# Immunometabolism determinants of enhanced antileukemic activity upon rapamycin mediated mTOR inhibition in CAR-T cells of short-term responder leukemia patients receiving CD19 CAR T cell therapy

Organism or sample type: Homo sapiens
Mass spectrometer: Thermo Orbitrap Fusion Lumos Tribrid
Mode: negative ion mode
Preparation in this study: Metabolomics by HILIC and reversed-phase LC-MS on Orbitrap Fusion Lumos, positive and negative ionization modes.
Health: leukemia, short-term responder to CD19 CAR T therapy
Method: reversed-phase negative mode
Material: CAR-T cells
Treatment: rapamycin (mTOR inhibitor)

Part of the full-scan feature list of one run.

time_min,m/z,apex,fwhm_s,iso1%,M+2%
1.74,557.121,6.9e4,3,-,-
1.74,307.059,6.8e4,3,-,-
1.74,117.019,6.5e4,27,-,-
1.75,337.988,8.2e4,5,-,-
1.75,428.856,7.5e4,8,-,-
1.76,274.986,2.4e5,6,-,-
1.76,336.986,1.8e5,7,-,-
1.76,367.915,1.5e5,6,-,-
1.76,403.892,7.4e4,6,-,-
1.76,554.879,7.0e4,6,-,-
1.77,345.934,6.1e5,6,7,-
1.77,253.004,5.2e5,6,8,35
1.77,319.910,4.4e5,5,-,-
1.77,315.004,4.3e5,6,-,-
1.77,285.014,3.2e5,7,9,-
1.77,321.907,3.0e5,5,-,-
1.77,239.943,1.9e5,6,-,-
1.77,355.887,1.4e5,4,-,-
1.77,357.884,1.3e5,4,-,-
1.77,196.044,1.2e5,5,-,-
1.77,284.941,9.4e4,7,-,-
1.77,295.966,9.4e4,7,-,-
1.77,286.941,9.3e4,6,-,-
1.77,356.945,8.4e4,7,-,-
1.77,276.983,7.5e4,6,-,-
1.77,207.954,7.5e4,3,-,-
1.77,714.955,6.6e4,4,-,-
1.77,444.851,6.6e4,7,-,-
1.78,435.061,7.3e5,4,12,-
1.78,565.048,5.7e5,15,-,-
1.78,217.027,5.4e5,6,6,-
1.78,203.966,4.7e5,6,-,-
1.78,112.015,4.2e5,5,-,-
1.78,263.032,3.8e5,6,10,-
1.78,249.972,3.7e5,6,-,-
1.78,177.034,3.6e5,5,-,-
1.78,435.014,3.4e5,4,18,-
1.78,487.973,3.1e5,6,22,-
1.78,291.967,3.0e5,6,-,-
1.78,165.987,2.5e5,6,-,-
1.78,442.014,2.4e5,5,-,-
1.78,563.968,2.4e5,5,24,-
1.78,541.986,2.3e5,4,21,-
1.78,393.887,2.2e5,6,-,-
1.78,518.902,2.2e5,6,-,-
1.78,176.028,2.1e5,4,-,-
1.78,456.009,2.0e5,4,-,-
1.78,443.003,1.9e5,4,-,-
1.78,684.025,1.8e5,4,29,-
1.78,289.968,1.6e5,6,-,-
1.78,132.038,1.6e5,6,-,-
1.78,151.055,1.6e5,6,-,-
1.78,330.973,1.5e5,6,-,-
1.78,456.996,1.5e5,4,-,-
1.78,631.114,1.5e5,4,25,-
1.78,103.920,1.5e5,6,-,-
1.78,265.967,1.3e5,6,-,-
1.78,468.999,1.2e5,6,-,-
1.78,565.916,1.2e5,5,-,-
1.78,277.967,1.2e5,6,-,-
1.78,189.980,1.2e5,5,-,-
1.78,281.938,1.1e5,6,-,-
1.78,144.992,1.1e5,27,-,-
1.78,151.964,1.1e5,7,-,-
1.78,414.929,1.1e5,5,-,-
1.78,383.859,1.0e5,7,-,-
1.78,271.954,1.0e5,7,-,-
1.78,692.972,9.7e4,4,51,-
1.78,292.013,9.5e4,4,-,-
1.78,159.977,9.2e4,6,-,-
1.78,640.062,9.1e4,3,53,-
1.78,499.929,8.7e4,6,-,-
1.78,133.045,8.6e4,6,-,-
1.78,463.996,8.4e4,4,-,-
1.78,400.019,8.4e4,4,-,-
1.78,490.856,7.7e4,6,-,-
1.78,616.879,6.9e4,4,-,-
1.78,481.964,6.5e4,6,-,-
1.78,429.044,6.4e4,4,-,-
1.79,316.952,5.4e5,7,12,14
1.79,496.920,3.6e5,6,-,-
1.79,247.956,2.6e5,5,17,-
1.79,662.043,2.4e5,4,31,-
1.79,256.972,2.2e5,6,-,-
1.79,412.073,2.1e5,4,-,-
1.79,438.885,2.0e5,9,-,-
1.79,543.934,1.8e5,4,30,31
1.79,457.043,1.7e5,6,-,-
1.79,447.017,1.7e5,4,-,-
1.79,513.004,1.7e5,4,26,-
1.79,409.054,1.7e5,4,-,-
1.79,533.038,1.5e5,4,-,-
1.79,594.898,1.4e5,4,33,-
1.79,292.956,1.4e5,6,-,-
1.79,111.009,1.3e5,5,-,-
1.79,532.897,1.2e5,6,41,33
1.79,585.950,1.2e5,6,-,-
1.79,289.937,1.1e5,7,-,-
1.79,278.997,9.5e4,6,-,-
1.79,204.974,9.3e4,6,-,-
1.79,534.987,9.1e4,5,-,-
1.79,336.939,8.7e4,6,-,-
1.79,461.966,7.2e4,4,-,-
1.79,288.938,6.9e4,6,-,-
1.79,186.986,6.8e4,4,-,-
1.79,239.009,6.8e4,7,-,-
1.80,439.984,1.9e5,4,24,-
1.80,350.905,8.2e4,10,-,-
1.81,195.053,2.5e5,6,-,-
1.81,161.992,8.9e4,8,-,-
1.82,429.937,6.9e4,11,-,-
1.83,506.872,9.8e4,9,-,-
1.83,359.954,8.0e4,8,-,-
1.84,331.020,6.1e5,6,11,-
1.84,210.963,3.9e5,9,-,-
1.84,353.002,1.7e5,7,-,-
1.84,233.882,8.1e4,7,-,-
1.85,497.925,1.5e5,10,-,-
1.85,151.026,1.3e5,6,-,-
1.86,213.911,1.1e5,10,-,-
1.86,111.706,1.1e5,6,-,-
1.86,114.287,1.1e5,11,-,-
1.86,328.904,9.1e4,8,-,-
1.86,250.965,7.7e4,10,-,-
1.87,264.934,1.6e5,8,-,-
1.87,334.911,1.4e5,9,-,-
1.87,258.916,1.4e5,10,-,-
1.87,1302.990,1.1e5,8,-,-
1.87,630.791,8.4e4,7,-,-
1.88,152.978,4.1e5,9,-,-
1.88,154.974,3.6e5,9,-,-
1.88,266.924,1.5e5,11,-,-
1.88,494.816,1.4e5,7,24,-
1.88,377.867,1.1e5,9,-,-
1.88,260.916,9.6e4,11,-,-
1.89,343.906,4.0e5,9,-,-
1.89,316.874,1.4e5,9,-,-
1.89,530.866,1.0e5,8,-,-
1.89,158.991,8.1e4,12,-,-
1.90,371.901,3.8e5,9,9,-
1.90,180.973,3.7e5,14,-,-
1.90,275.918,3.1e5,9,-,-
1.90,565.834,2.1e5,7,15,34
1.90,400.904,1.7e5,8,-,-
1.90,437.893,1.3e5,7,-,-
1.90,326.903,1.2e5,9,-,-
1.90,405.895,1.1e5,8,-,-
1.90,397.826,1.1e5,8,-,-
1.90,427.864,1.1e5,7,-,-
1.90,170.944,9.3e4,10,-,-
1.90,293.885,8.6e4,14,-,-
1.90,614.775,8.0e4,7,-,-
1.92,478.922,7.1e5,8,11,-
1.92,828.766,5.9e5,4,16,-
1.92,674.849,5.1e5,6,17,9
1.92,692.791,5.0e5,4,16,-
1.92,303.914,4.8e5,11,12,-
1.92,382.940,4.4e5,8,-,-
1.92,520.910,4.3e5,7,-,-
1.92,112.977,3.9e5,9,-,-
1.92,396.891,3.8e5,8,-,-
1.92,362.941,3.4e5,6,13,14
1.92,394.891,3.3e5,9,-,-
1.92,361.872,3.2e5,8,11,35
1.92,378.918,3.1e5,8,-,-
1.92,333.877,3.0e5,8,-,-
1.92,547.868,2.9e5,5,-,-
1.92,410.935,2.4e5,7,-,-
1.92,683.843,2.3e5,6,13,-
1.92,505.880,2.1e5,8,-,-
1.92,498.916,2.0e5,4,-,-
1.92,532.866,2.0e5,6,-,-
1.92,536.879,1.8e5,6,-,-
1.92,624.803,1.8e5,6,-,-
1.92,349.848,1.8e5,8,-,-
1.92,514.893,1.7e5,7,-,-
1.92,398.887,1.6e5,8,-,-
1.92,760.778,1.5e5,5,-,-
1.92,401.903,1.5e5,7,-,-
1.92,409.898,1.4e5,8,-,-
1.92,537.878,1.4e5,7,-,-
1.92,335.874,1.4e5,7,-,-
1.92,541.870,1.3e5,6,-,-
1.92,711.838,1.3e5,6,-,-
1.92,656.886,1.2e5,6,-,-
1.92,723.788,1.2e5,5,-,-
1.92,668.838,1.0e5,5,-,-
1.92,489.871,1.0e5,6,-,-
1.92,587.814,1.0e5,6,-,-
1.92,697.925,1.0e5,8,-,-
1.92,686.804,9.9e4,3,-,-
1.92,534.861,9.7e4,4,-,-
1.92,232.944,8.8e4,12,-,-
1.92,826.771,8.7e4,4,-,-
1.92,519.912,8.5e4,8,-,-
1.92,810.823,7.9e4,6,-,-
1.92,288.120,7.9e4,4,-,-
1.92,401.886,7.7e4,6,-,-
1.92,318.874,7.6e4,9,-,-
1.92,242.943,7.5e4,9,-,-
1.92,650.868,7.5e4,6,-,-
1.92,750.749,7.4e4,5,-,-
1.92,695.799,6.9e4,4,-,-
1.92,265.890,6.8e4,12,-,-
1.92,822.780,6.4e4,4,-,-
1.93,112.993,6.3e5,8,-,-
1.93,118.927,1.0e5,6,-,-
1.93,238.858,9.8e4,11,-,-
1.93,964.741,8.7e4,5,-,-
1.93,111.707,8.1e4,6,-,-
1.93,112.995,2.6e5,6,-,-
1.93,355.838,2.3e5,8,-,-
1.93,113.000,1.2e5,8,-,-
1.96,277.821,5.2e5,13,-,-
1.96,290.088,2.4e5,9,15,-
1.96,271.832,1.2e5,12,-,-
1.96,335.836,9.2e4,12,-,-
1.97,408.933,1.3e5,5,-,-
1.97,522.926,8.7e4,4,-,-
1.97,444.910,6.7e4,4,-,-
1.98,309.901,4.8e5,14,-,-
1.98,333.839,1.6e5,11,-,-
1.99,226.012,2.1e5,6,-,-
1.99,264.010,2.1e5,6,-,-
1.99,366.893,1.8e5,6,-,-
1.99,376.999,1.5e5,6,-,-
1.99,217.931,1.2e5,6,-,-
1.99,346.070,1.2e5,6,-,-
1.99,257.993,9.6e4,7,-,-
1.99,281.974,8.5e4,6,-,-
1.99,298.883,8.3e4,6,-,-
1.99,312.912,7.3e4,6,-,-
2.00,272.958,6.7e5,6,-,-
2.00,185.994,5.8e5,6,6,27
2.00,227.960,3.8e5,6,-,-
2.00,309.990,2.5e5,4,-,-
2.00,292.871,2.1e5,5,-,-
2.00,340.945,2.0e5,6,-,-
2.00,267.953,2.0e5,6,12,-
2.00,235.968,1.3e5,6,-,-
2.00,257.078,1.1e5,4,-,-
2.00,322.940,1.1e5,6,-,-
2.00,345.966,1.0e5,4,-,-
2.00,389.886,1.0e5,7,-,-
2.00,398.981,1.0e5,6,-,-
2.00,368.890,1.0e5,6,-,-
2.00,377.977,9.3e4,5,-,-
2.00,229.960,9.1e4,5,-,-
2.00,330.917,7.9e4,5,-,-
2.00,295.948,7.1e4,6,-,-
2.00,312.998,6.4e4,4,-,-
2.01,288.877,7.1e5,5,6,96
2.01,247.994,2.9e5,6,-,-
2.01,262.929,2.7e5,6,-,-
2.01,252.900,2.6e5,5,-,-
2.01,254.897,1.8e5,5,-,-
2.01,348.888,9.5e4,6,-,-
2.01,264.926,9.0e4,6,-,-
2.01,244.963,8.4e4,6,-,-
2.01,228.968,7.6e4,7,-,-
2.01,350.885,6.6e4,4,-,-
2.02,246.935,7.3e4,4,-,-
2.03,231.885,1.9e5,18,-,-
2.03,285.853,1.3e5,15,-,-
2.03,128.040,1.1e5,6,-,-
2.03,658.987,6.7e4,18,-,-
2.04,180.067,4.1e5,4,16,-
2.04,283.856,2.0e5,14,-,-
2.04,248.054,1.7e5,4,14,-
2.04,118.927,1.5e5,7,-,-
2.04,213.919,8.2e4,6,-,-
2.05,117.929,6.3e5,67,-,-
2.06,221.843,1.4e5,11,-,-
2.07,236.929,1.8e5,13,-,-
2.07,566.051,1.1e5,20,-,-
2.07,190.905,6.6e4,12,-,-
2.08,227.895,3.4e5,9,-,-
2.08,114.934,2.7e5,57,-,-
2.08,135.902,2.5e5,10,-,-
2.08,180.900,1.6e5,10,-,-
2.08,307.856,1.2e5,11,-,-
2.08,275.880,9.7e4,9,-,-
2.08,172.937,9.6e4,11,-,-
2.08,137.899,7.9e4,12,-,-
2.08,318.077,7.2e4,6,-,-
2.09,633.127,3.9e5,7,23,10
2.09,261.851,2.8e5,17,14,-
2.09,664.057,1.6e5,7,49,12
2.09,192.929,1.6e5,19,-,-
2.09,285.909,1.5e5,10,-,-
2.09,420.842,1.4e5,9,-,-
2.09,199.899,9.2e4,9,-,-
2.09,655.109,8.8e4,7,25,-
2.09,309.857,7.4e4,12,-,-
2.10,217.866,6.3e5,8,-,-
2.10,190.929,5.6e5,18,-,-
2.10,209.834,4.4e5,8,-,-
2.10,125.873,3.3e5,9,-,-
2.10,233.931,2.6e5,13,-,-
2.10,197.902,2.5e5,10,-,-
2.10,127.870,2.2e5,9,-,-
2.10,265.851,1.6e5,9,-,-
2.10,159.860,1.3e5,9,-,-
2.10,163.897,1.3e5,8,-,-
2.10,146.923,1.3e5,34,-,-
2.10,163.847,1.2e5,8,-,-
2.10,342.825,1.1e5,10,-,-
2.10,267.848,1.0e5,9,-,-
2.10,101.941,9.1e4,10,-,-
2.10,315.864,9.1e4,10,-,-
2.10,206.973,9.0e4,10,-,-
2.10,342.120,7.7e4,9,-,-
2.10,184.916,7.6e4,10,-,-
2.10,172.868,6.6e4,9,-,-
2.11,239.903,2.4e5,18,-,-
2.11,219.846,2.1e5,11,-,-
2.11,229.874,1.5e5,9,-,-
2.11,161.850,1.3e5,8,-,-
2.11,251.822,8.0e4,9,-,-
2.11,194.924,7.2e4,10,-,-
2.11,223.902,6.9e4,10,-,-
2.12,352.854,3.6e5,10,10,-
2.12,162.839,3.5e5,15,-,-
2.12,146.939,3.5e5,20,-,-
2.12,160.842,3.3e5,189,-,-
2.12,157.863,2.3e5,10,-,-
2.12,173.926,1.5e5,9,-,-
2.12,129.936,1.2e5,9,-,-
2.12,119.908,1.1e5,8,-,-
2.12,170.871,1.1e5,8,-,-
2.12,219.863,9.4e4,9,-,-
2.12,203.844,8.9e4,8,-,-
2.12,257.914,8.4e4,8,-,-
2.12,187.874,7.6e4,9,-,-
2.12,329.839,7.6e4,20,-,-
2.12,102.949,7.1e4,11,-,-
2.13,174.956,4.2e5,20,-,-
2.13,158.979,1.3e5,20,-,-
2.14,179.841,7.2e4,41,-,-
2.16,255.822,5.8e5,19,-,-
2.16,259.816,1.9e5,19,-,-
2.16,153.869,1.7e5,25,-,-
2.17,255.938,5.7e5,10,-,-
2.17,211.014,3.1e5,10,-,-
2.17,200.985,1.2e5,11,-,-
2.18,179.003,4.5e5,10,-,-
2.18,121.047,2.4e5,3,-,-
2.18,257.935,1.9e5,10,-,-
2.18,382.895,1.4e5,10,-,-
2.18,176.979,1.2e5,8,-,-
2.18,333.955,1.2e5,10,-,-
2.18,327.869,7.5e4,9,-,-
2.18,431.983,7.0e4,8,-,-
2.19,189.032,6.9e5,9,-,-
2.19,204.997,1.8e5,9,-,-
2.19,181.000,1.4e5,9,-,-
2.19,263.972,1.3e5,9,-,-
2.19,121.053,9.7e4,7,-,-
2.19,261.972,9.3e4,8,-,-
2.20,203.967,4.0e5,8,-,-
2.20,363.995,2.0e5,7,-,-
2.20,237.972,2.0e5,9,-,-
2.20,218.948,1.7e5,8,-,-
2.20,315.949,1.6e5,9,-,-
2.20,143.026,1.1e5,9,-,-
2.20,391.990,1.0e5,7,-,-
2.20,386.986,8.4e4,7,-,-
2.20,385.037,7.3e4,6,-,-
2.20,327.049,6.9e4,6,-,-
2.21,287.060,6.8e5,6,9,-
2.21,440.042,6.4e5,5,19,-
2.21,331.985,5.6e5,6,9,33
2.21,239.944,5.6e5,7,11,32
2.21,228.977,5.4e5,8,-,-
2.21,241.003,5.3e5,7,5,-
2.21,297.015,5.1e5,5,7,52
2.21,260.962,5.0e5,8,-,-
2.21,305.024,4.7e5,5,12,8
2.21,210.940,3.8e5,8,-,-
2.21,201.802,3.7e5,22,-,-
2.21,353.967,3.4e5,6,10,34
2.21,309.042,3.2e5,7,12,-
2.21,318.998,2.9e5,6,10,63
2.21,291.892,2.8e5,7,15,-
2.21,271.933,2.3e5,9,-,-
2.21,219.021,2.2e5,6,-,-
2.21,279.891,2.1e5,7,-,-
2.21,249.903,1.8e5,8,-,-
2.21,193.816,1.7e5,22,-,-
2.21,281.043,1.6e5,5,-,-
2.21,303.026,1.6e5,6,-,-
2.21,403.095,1.4e5,4,-,-
2.21,155.866,1.3e5,13,-,-
2.21,281.052,1.3e5,6,-,-
2.21,243.914,1.2e5,8,-,-
2.21,339.079,1.2e5,7,-,-
2.21,593.023,9.7e4,4,-,-
2.21,267.054,9.4e4,6,-,-
2.21,471.979,9.4e4,4,-,-
2.21,301.011,9.3e4,6,-,-
